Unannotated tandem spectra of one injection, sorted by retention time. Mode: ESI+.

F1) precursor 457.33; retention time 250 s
63.9904 [25.34]
81.0705 [15.70]
93.0703 [13.51]
95.0859 [32.28]
97.1015 [12.46]
105.0704 [13.56]
107.0859 [27.54]
109.1015 [25.61]
119.0856 [22.80]
121.1013 [26.93]
123.1169 [11.13]
131.0854 [9.73]
133.1011 [21.97]
135.1168 [17.77]
145.1013 [22.55]
147.1170 [21.45]
149.0959 [11.80]
149.1323 [14.32]
153.0546 [100.00]
157.1007 [12.08]
159.1166 [23.56]
161.1323 [14.44]
163.1479 [9.58]
171.1166 [11.75]
173.1326 [18.36]
175.1485 [13.49]
187.1485 [11.31]
189.1637 [9.70]

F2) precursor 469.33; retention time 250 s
63.9496 [92.43]
69.0341 [59.23]
81.0705 [45.75]
95.0859 [93.80]
105.0699 [45.90]
107.0859 [94.97]
109.1013 [77.78]
119.0857 [87.40]
121.1015 [90.87]
133.1013 [87.45]
135.0804 [69.04]
135.1170 [46.07]
145.1008 [65.87]
147.1169 [64.84]
149.0961 [54.93]
157.1011 [45.34]
159.1168 [100.00]
161.0960 [50.29]
161.1319 [66.89]
171.1168 [59.23]
173.1324 [69.48]
175.1486 [46.51]
185.1320 [55.86]
187.1480 [72.51]
203.1435 [47.07]
233.1529 [94.34]
337.2160 [51.56]
423.2879 [44.26]

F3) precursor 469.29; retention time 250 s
69.0340 [72.61]
81.0703 [52.34]
95.0860 [93.80]
105.0701 [51.17]
107.0858 [96.34]
109.1014 [89.60]
119.0857 [91.55]
121.1014 [96.92]
133.1011 [81.93]
135.0805 [83.45]
135.1169 [59.96]
145.1010 [73.10]
147.0801 [46.95]
147.1170 [56.74]
149.0959 [58.40]
159.1167 [100.00]
161.0962 [46.95]
161.1321 [75.39]
171.1169 [58.45]
173.1322 [71.29]
175.1120 [57.67]
175.1484 [48.44]
185.1325 [56.01]
187.1481 [75.05]
233.1533 [59.23]
337.2148 [50.63]
423.2867 [57.47]
469.2856 [61.57]

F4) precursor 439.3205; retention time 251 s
69.0705 [31.74]
81.0704 [46.97]
93.0703 [33.08]
95.0859 [60.21]
105.0701 [24.76]
107.0858 [66.16]
109.1014 [55.37]
119.0856 [50.63]
121.1013 [62.70]
133.1013 [60.45]
135.1168 [43.87]
145.1011 [39.16]
147.1166 [44.24]
149.1323 [35.72]
157.1014 [27.56]
159.1167 [55.03]
161.1324 [41.21]
171.1168 [25.61]
173.1326 [50.83]
175.1482 [32.54]
185.1326 [29.59]
187.1477 [28.88]
189.1637 [23.11]
199.1476 [32.18]
201.1634 [32.52]
203.1427 [33.59]
421.3091 [22.51]
439.3203 [100.00]

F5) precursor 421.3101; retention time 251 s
69.0704 [51.27]
81.0704 [51.37]
93.0703 [43.99]
95.0859 [75.24]
105.0703 [42.21]
107.0858 [81.84]
109.1015 [65.87]
119.0857 [74.07]
121.1012 [69.63]
131.0856 [35.60]
133.1012 [74.95]
135.1168 [46.24]
145.1010 [75.20]
147.1168 [65.77]
157.1012 [51.03]
159.1168 [100.00]
161.1322 [54.54]
171.1167 [67.29]
173.1324 [72.51]
183.1166 [40.53]
185.1325 [69.43]
187.1481 [52.88]
199.1480 [63.77]
201.1638 [60.40]
211.1478 [35.52]
213.1636 [39.28]
403.2998 [69.34]
421.3084 [70.95]

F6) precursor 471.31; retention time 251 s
64.0539 [55.18]
81.0704 [60.30]
93.0705 [39.21]
95.0860 [87.21]
105.0703 [44.21]
107.0859 [97.75]
109.1015 [91.02]
119.0859 [86.72]
121.1014 [100.00]
123.1172 [39.06]
133.1013 [95.36]
135.1170 [76.95]
145.1011 [85.06]
147.1167 [91.55]
149.0962 [59.23]
157.1011 [51.95]
159.1170 [75.93]
161.1325 [76.81]
163.1119 [37.30]
171.1168 [52.00]
173.1323 [81.15]
175.1480 [70.51]
185.1322 [55.08]
187.1482 [65.97]
189.1635 [57.52]
199.1481 [49.34]
201.1637 [46.04]
471.3046 [42.33]

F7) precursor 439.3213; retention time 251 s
69.0705 [42.29]
81.0704 [57.08]
93.0704 [47.24]
95.0860 [92.14]
105.0703 [37.62]
107.0859 [86.13]
109.1015 [74.66]
119.0858 [75.63]
121.1015 [81.54]
123.1170 [38.55]
131.0858 [37.26]
133.1013 [81.30]
135.1170 [52.98]
145.1013 [62.65]
147.1169 [71.97]
149.1324 [39.99]
159.1169 [80.57]
161.1324 [65.92]
171.1168 [48.36]
173.1325 [59.13]
175.1485 [43.99]
185.1327 [49.22]
187.1484 [57.08]
189.1639 [32.96]
199.1483 [38.04]
201.1639 [67.72]
203.1430 [39.38]
439.3208 [100.00]

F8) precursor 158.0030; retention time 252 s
55.9351 [14.50]
60.9869 [1.98]
63.0027 [2.23]
64.0274 [2.48]
72.9378 [2.62]
74.9381 [6.59]
76.9336 [3.02]
78.9976 [19.86]
88.9689 [2.53]
90.9482 [3.32]
92.9486 [1.78]
97.0080 [29.44]
102.0917 [5.48]
106.9923 [100.00]
107.9509 [3.26]
114.9718 [2.02]
115.9643 [16.17]
117.9597 [8.20]
125.0027 [93.70]
125.9611 [1.77]
128.9509 [19.12]
130.0080 [2.12]
133.9749 [2.67]
135.9454 [8.89]
146.9614 [4.60]
148.0184 [1.83]
153.9559 [3.05]
158.0029 [2.45]

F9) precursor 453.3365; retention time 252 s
64.0296 [65.04]
69.0706 [40.67]
81.0704 [61.43]
93.0703 [58.06]
95.0859 [96.24]
105.0702 [49.54]
107.0860 [97.61]
109.1015 [76.27]
119.0858 [98.54]
121.1015 [86.28]
123.1170 [43.87]
133.1013 [100.00]
135.0809 [41.16]
135.1171 [77.29]
145.1012 [85.21]
147.1170 [85.60]
149.1323 [40.23]
157.1014 [66.99]
159.1169 [89.06]
161.1323 [72.66]
171.1166 [60.69]
173.1324 [82.96]
175.1118 [46.61]
175.1481 [54.05]
185.1331 [53.03]
187.1481 [66.55]
199.1484 [57.23]
201.1637 [60.06]

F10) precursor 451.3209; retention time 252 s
81.0704 [47.73]
93.0704 [38.82]
95.0859 [76.56]
105.0703 [45.07]
107.0857 [72.75]
109.1015 [70.70]
119.0858 [77.20]
121.1014 [77.98]
131.0857 [32.18]
133.1013 [100.00]
135.1167 [44.65]
145.1009 [68.55]
147.1169 [66.75]
157.1015 [50.88]
159.1169 [74.90]
161.1323 [59.91]
171.1166 [75.93]
173.1322 [69.53]
175.1483 [35.47]
183.1169 [52.93]
185.1327 [58.74]
187.1479 [51.56]
197.1329 [35.21]
199.1487 [43.77]
201.1638 [51.51]
211.1478 [36.47]
215.1427 [37.74]
433.3139 [37.30]

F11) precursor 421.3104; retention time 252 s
69.0705 [49.66]
81.0704 [60.25]
93.0702 [55.13]
95.0859 [84.77]
105.0702 [72.22]
107.0858 [78.56]
109.1015 [71.83]
119.0858 [79.49]
121.1014 [88.28]
123.0806 [37.26]
123.1169 [37.18]
133.1013 [97.22]
135.1171 [52.49]
145.1012 [76.61]
147.1169 [78.22]
157.1013 [53.12]
159.1167 [100.00]
161.1323 [70.61]
171.1168 [57.57]
173.1325 [86.08]
185.1324 [73.78]
187.1482 [70.51]
189.1269 [38.96]
199.1483 [75.54]
201.1640 [72.07]
213.1634 [41.60]
403.2985 [55.32]
421.3088 [58.50]

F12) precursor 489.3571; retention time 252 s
69.0706 [6.59]
81.0705 [11.55]
83.0861 [6.99]
93.0703 [9.29]
95.0860 [20.03]
99.0444 [7.76]
107.0858 [15.01]
109.1015 [14.14]
119.0856 [9.66]
121.1012 [17.74]
123.1171 [8.03]
131.0859 [7.57]
133.1012 [13.85]
135.1169 [15.42]
145.1013 [11.76]
147.1167 [23.58]
149.0963 [8.30]
159.1166 [10.74]
161.1326 [11.19]
171.1169 [8.25]
173.1324 [11.18]
175.1120 [6.66]
175.1481 [12.14]
187.1485 [7.87]
189.1645 [7.66]
201.1641 [8.63]
411.2891 [100.00]
412.2931 [21.15]

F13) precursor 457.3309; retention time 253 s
69.0706 [43.58]
81.0704 [63.53]
83.0860 [32.06]
93.0705 [45.63]
95.0497 [30.83]
95.0860 [100.00]
97.1016 [36.38]
105.0702 [36.06]
107.0859 [84.13]
109.1014 [78.66]
119.0858 [77.44]
121.1015 [98.14]
123.1171 [31.93]
131.0858 [41.04]
133.1015 [88.62]
135.1169 [57.71]
137.1328 [28.64]
145.1012 [57.52]
147.1166 [59.62]
149.1325 [38.67]
159.1171 [58.01]
161.1328 [47.34]
171.1167 [31.88]
173.1329 [53.91]
175.1485 [35.47]
185.1326 [33.06]
187.1484 [40.28]
201.1638 [30.22]

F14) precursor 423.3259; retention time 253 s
64.0640 [48.00]
69.0705 [44.53]
81.0705 [81.88]
93.0703 [53.27]
95.0860 [95.41]
105.0702 [57.23]
107.0860 [82.42]
109.1015 [95.65]
119.0858 [84.67]
121.1015 [79.35]
131.0859 [49.85]
133.1013 [100.00]
135.0807 [61.96]
135.1170 [72.56]
145.1013 [88.92]
147.1169 [64.89]
157.1011 [52.78]
159.1169 [96.04]
161.1325 [90.09]
171.1170 [49.24]
173.1327 [82.28]
175.1483 [47.00]
185.1326 [70.90]
187.1480 [93.70]
199.1485 [47.24]
201.1639 [56.64]
205.1224 [44.56]
423.3280 [68.16]

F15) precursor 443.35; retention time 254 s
69.0705 [23.55]
81.0705 [64.89]
93.0704 [33.40]
95.0860 [100.00]
105.0704 [26.46]
107.0859 [51.51]
109.1015 [65.14]
119.0858 [39.16]
121.1016 [71.39]
123.1171 [49.83]
133.1014 [55.22]
135.1171 [72.71]
137.1326 [54.98]
145.1013 [43.21]
147.1170 [44.41]
149.1328 [49.54]
159.1170 [38.23]
161.1324 [31.27]
163.1120 [33.57]
163.1483 [33.89]
173.1327 [37.77]
175.1482 [30.86]
187.1482 [30.25]
191.1799 [35.52]
201.1639 [20.65]
203.1431 [22.95]
221.1539 [37.04]
443.3521 [31.35]

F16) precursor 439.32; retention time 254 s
69.0705 [37.28]
81.0704 [67.29]
93.0703 [49.02]
95.0860 [89.60]
105.0703 [39.55]
107.0860 [77.73]
109.1016 [81.64]
119.0858 [84.62]
121.1014 [100.00]
123.1172 [35.33]
131.0856 [33.37]
133.1015 [85.25]
135.1171 [69.04]
145.1013 [70.95]
147.1169 [66.31]
149.1329 [31.40]
157.1010 [42.43]
159.1170 [80.81]
161.1329 [60.55]
171.1168 [34.79]
173.1326 [52.44]
175.1110 [28.81]
175.1483 [37.84]
185.1325 [43.07]
187.1485 [49.66]
189.1638 [30.81]
199.1482 [46.90]
201.1636 [33.91]

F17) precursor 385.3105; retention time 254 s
81.0705 [42.36]
93.0704 [29.98]
95.0860 [68.65]
105.0703 [21.25]
107.0859 [44.12]
109.1015 [49.24]
119.0858 [45.85]
121.0650 [13.85]
121.1014 [48.66]
123.1171 [45.78]
133.1014 [38.99]
135.1170 [73.93]
137.0962 [18.12]
145.1013 [54.39]
147.1169 [31.54]
149.0961 [15.59]
149.1325 [38.45]
159.1169 [30.54]
161.0962 [22.33]
161.1327 [24.40]
163.1118 [100.00]
163.1481 [22.99]
175.1116 [14.77]
177.1275 [45.58]
189.1636 [17.30]
191.1796 [64.60]
203.1796 [22.49]
367.2997 [28.52]

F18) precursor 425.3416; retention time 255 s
69.0705 [18.19]
81.0704 [64.65]
93.0702 [21.03]
95.0859 [100.00]
105.0702 [18.64]
107.0858 [48.73]
109.1014 [53.47]
119.0858 [32.93]
121.1014 [39.84]
123.1170 [31.64]
133.1013 [35.33]
135.1168 [42.21]
137.1325 [70.07]
145.1011 [25.56]
147.1168 [46.51]
149.1324 [28.03]
159.1169 [32.59]
161.1325 [35.50]
163.1477 [21.50]
171.1170 [13.85]
173.1326 [22.36]
175.1481 [23.01]
185.1323 [17.94]
187.1481 [24.79]
189.1640 [25.07]
191.1795 [16.99]
201.1641 [16.78]
203.1792 [17.36]

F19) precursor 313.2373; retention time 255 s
55.0550 [30.59]
57.0706 [6.76]
67.0548 [59.77]
69.0705 [68.41]
71.0497 [7.48]
79.0548 [34.55]
81.0704 [80.71]
83.0496 [15.08]
83.0860 [30.76]
91.0547 [20.59]
93.0703 [72.85]
95.0860 [71.83]
97.0652 [22.88]
97.1015 [46.41]
105.0703 [13.42]
107.0859 [41.75]
109.1015 [57.23]
111.0808 [12.24]
119.0860 [33.52]
121.1014 [100.00]
123.0808 [17.86]
125.0964 [19.37]
133.1014 [18.99]
135.1169 [36.38]
137.0963 [65.48]
139.1117 [38.92]
147.1167 [14.28]
149.1325 [13.04]

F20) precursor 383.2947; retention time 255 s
81.0705 [16.80]
93.0704 [16.49]
95.0496 [9.67]
95.0859 [29.98]
105.0702 [15.56]
107.0495 [9.61]
107.0859 [21.94]
109.1015 [27.29]
119.0858 [35.01]
121.1013 [23.07]
123.1169 [10.31]
133.1014 [23.46]
135.1170 [22.92]
137.0962 [18.37]
145.1013 [40.77]
147.1169 [17.30]
149.0961 [9.96]
149.1326 [13.22]
159.1169 [20.15]
161.0960 [15.21]
161.1326 [11.76]
163.1117 [100.00]
163.1481 [9.44]
177.1275 [28.98]
187.1481 [10.52]
189.1637 [14.34]
365.2842 [10.82]
383.2944 [29.49]

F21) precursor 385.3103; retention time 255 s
81.0704 [44.19]
93.0704 [35.30]
95.0860 [71.83]
105.0702 [28.20]
107.0859 [47.22]
109.1015 [51.22]
119.0858 [51.17]
121.1014 [57.18]
123.1170 [44.46]
133.1013 [34.28]
135.1170 [81.01]
137.0961 [20.45]
145.1013 [51.66]
147.1169 [32.93]
149.0962 [15.59]
149.1325 [33.96]
159.1169 [27.12]
161.0963 [22.35]
161.1327 [20.92]
163.1118 [100.00]
163.1483 [26.66]
164.1151 [18.66]
177.1275 [41.80]
189.1637 [16.46]
191.1796 [65.82]
192.1828 [18.76]
203.1794 [19.41]
367.2996 [21.61]

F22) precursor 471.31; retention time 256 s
64.0120 [65.23]
69.0705 [38.75]
81.0705 [55.81]
95.0860 [100.00]
107.0860 [75.78]
109.1016 [83.20]
119.0859 [63.33]
121.1014 [83.59]
123.1172 [45.04]
133.1013 [70.51]
135.1171 [57.18]
145.1015 [49.93]
147.1170 [59.57]
149.1327 [36.94]
157.1015 [43.92]
159.1171 [69.73]
161.0960 [35.99]
161.1327 [53.71]
171.1169 [42.77]
173.1328 [61.72]
175.1121 [37.04]
185.1325 [45.14]
187.1484 [44.29]
189.1277 [39.72]
189.1642 [34.50]
199.1485 [46.78]
411.2897 [57.13]
471.3098 [44.07]

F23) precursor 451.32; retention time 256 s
69.0704 [36.35]
81.0705 [50.63]
93.0703 [43.90]
95.0860 [90.67]
105.0702 [34.13]
107.0860 [68.07]
109.1016 [84.52]
119.0858 [75.05]
121.1015 [100.00]
123.1170 [34.89]
133.1016 [89.06]
135.0807 [49.17]
135.1170 [53.42]
145.1014 [71.19]
147.1171 [69.48]
149.0963 [37.77]
157.1013 [56.05]
159.1169 [94.14]
161.1324 [60.94]
171.1166 [73.73]
173.1331 [59.18]
185.1330 [55.96]
187.1481 [54.79]
189.1638 [35.42]
197.1329 [50.54]
199.1484 [46.07]
201.1636 [37.82]
215.1437 [34.01]

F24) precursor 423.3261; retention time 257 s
64.0164 [47.58]
69.0704 [37.35]
81.0705 [54.05]
93.0704 [42.36]
95.0860 [85.16]
105.0703 [36.47]
107.0859 [87.40]
109.1016 [79.25]
119.0859 [65.14]
121.1015 [84.72]
133.1014 [65.43]
135.1170 [59.62]
145.1013 [100.00]
147.1169 [86.43]
149.1326 [40.75]
157.1013 [33.96]
159.1168 [98.29]
161.1326 [68.02]
171.1166 [42.46]
173.1325 [62.55]
175.1482 [42.04]
185.1325 [52.78]
187.1483 [78.47]
189.1639 [45.75]
199.1484 [40.58]
201.1639 [41.21]
203.1434 [33.76]
365.2837 [32.37]

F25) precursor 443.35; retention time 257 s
63.9905 [63.72]
81.0705 [60.11]
93.0705 [29.83]
95.0861 [100.00]
105.0704 [27.88]
107.0860 [72.07]
109.1017 [78.91]
119.0859 [45.41]
121.1015 [78.03]
123.1169 [43.46]
133.1013 [66.99]
135.1168 [65.67]
137.1330 [39.48]
145.1013 [45.90]
147.1169 [60.16]
149.1326 [51.46]
159.1168 [60.25]
161.1329 [49.61]
163.1119 [32.28]
163.1480 [30.62]
171.1164 [34.13]
173.1330 [45.63]
175.1483 [33.23]
177.1277 [24.62]
187.1485 [35.99]
189.1639 [25.02]
191.1796 [24.40]
221.1530 [28.32]

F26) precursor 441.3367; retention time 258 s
64.0582 [74.61]
69.0705 [43.70]
81.0704 [65.58]
93.0703 [39.77]
95.0860 [100.00]
105.0703 [32.79]
107.0860 [81.49]
109.1014 [76.90]
119.0858 [49.10]
121.1014 [91.46]
133.1013 [72.07]
135.1168 [71.63]
145.1013 [53.76]
147.1168 [81.40]
149.1326 [33.84]
157.1013 [31.18]
159.1172 [65.23]
161.1329 [48.78]
163.1116 [43.53]
163.1476 [34.64]
173.1328 [55.62]
175.1483 [38.62]
177.1280 [29.54]
185.1328 [34.72]
187.1481 [44.65]
189.1638 [37.06]
199.1492 [33.84]
441.3381 [60.60]

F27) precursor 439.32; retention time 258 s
64.0261 [28.27]
81.0705 [55.66]
93.0704 [42.99]
95.0860 [95.31]
105.0702 [45.61]
107.0859 [76.22]
109.1015 [65.62]
119.0858 [62.55]
121.1016 [100.00]
123.1169 [28.39]
133.1013 [75.78]
135.0807 [34.52]
135.1169 [56.40]
145.1012 [56.25]
147.1169 [60.11]
149.0959 [29.05]
149.1326 [34.13]
159.1169 [77.15]
161.1324 [68.80]
171.1169 [33.64]
173.1326 [61.43]
175.1483 [38.72]
185.1327 [46.26]
187.1482 [41.58]
189.1636 [33.64]
199.1485 [35.42]
201.1643 [33.69]
203.1432 [38.60]

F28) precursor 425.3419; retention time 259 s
69.0705 [17.61]
81.0705 [68.31]
93.0703 [29.39]
95.0860 [100.00]
105.0703 [27.47]
107.0860 [66.16]
109.1016 [63.57]
119.0858 [45.46]
121.1014 [60.69]
123.1171 [37.94]
133.1013 [49.39]
135.1170 [45.19]
137.1326 [63.62]
145.1014 [38.28]
147.1170 [60.30]
149.1326 [42.80]
159.1170 [37.96]
161.1326 [51.27]
163.1483 [26.68]
173.1327 [26.73]
175.1485 [28.56]
185.1324 [21.28]
187.1483 [28.39]
189.1642 [32.69]
191.1796 [21.31]
199.1480 [21.37]
201.1640 [18.90]
203.1796 [21.37]

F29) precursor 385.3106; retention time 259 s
81.0705 [43.80]
93.0704 [32.89]
95.0860 [71.48]
105.0703 [27.66]
107.0859 [45.56]
109.1015 [54.93]
119.0858 [51.56]
121.1014 [56.98]
123.1171 [46.78]
133.1014 [37.82]
135.1170 [87.26]
137.0963 [22.01]
137.1327 [16.00]
145.1013 [61.96]
147.1170 [32.91]
149.0962 [14.49]
149.1326 [38.06]
159.1170 [29.13]
161.0963 [21.26]
161.1325 [25.22]
163.1118 [100.00]
163.1483 [26.98]
175.1121 [16.39]
177.1275 [42.53]
189.1639 [16.28]
191.1796 [74.80]
203.1796 [22.46]
367.2998 [31.67]

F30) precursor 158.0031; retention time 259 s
55.9352 [13.89]
60.9870 [1.46]
63.0028 [1.87]
64.0466 [2.31]
72.9377 [2.37]
74.9382 [8.59]
76.9336 [3.62]
78.9976 [19.73]
88.9689 [2.32]
90.9482 [2.89]
92.9486 [2.04]
97.0081 [29.49]
102.0918 [5.10]
106.9924 [100.00]
107.9509 [2.46]
114.9718 [2.30]
115.9644 [18.86]
117.9353 [1.46]
117.9598 [9.83]
125.0028 [94.58]
128.9510 [17.36]
130.0079 [2.18]
133.9746 [2.92]
135.9454 [8.51]
146.9615 [4.35]
148.0185 [1.77]
153.9559 [2.74]
158.0030 [2.17]

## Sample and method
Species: Euphorbiaceae
MS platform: Q-Exactive Plus
Preparation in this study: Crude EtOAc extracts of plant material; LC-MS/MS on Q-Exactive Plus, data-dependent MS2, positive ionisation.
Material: plant crude extract
Extract: ethyl acetate
Setting: New Caledonia
Method: Q-Exactive Plus, ddMS2, positive mode
Title: New Caledonian Euphorbiaceae part2
Accession: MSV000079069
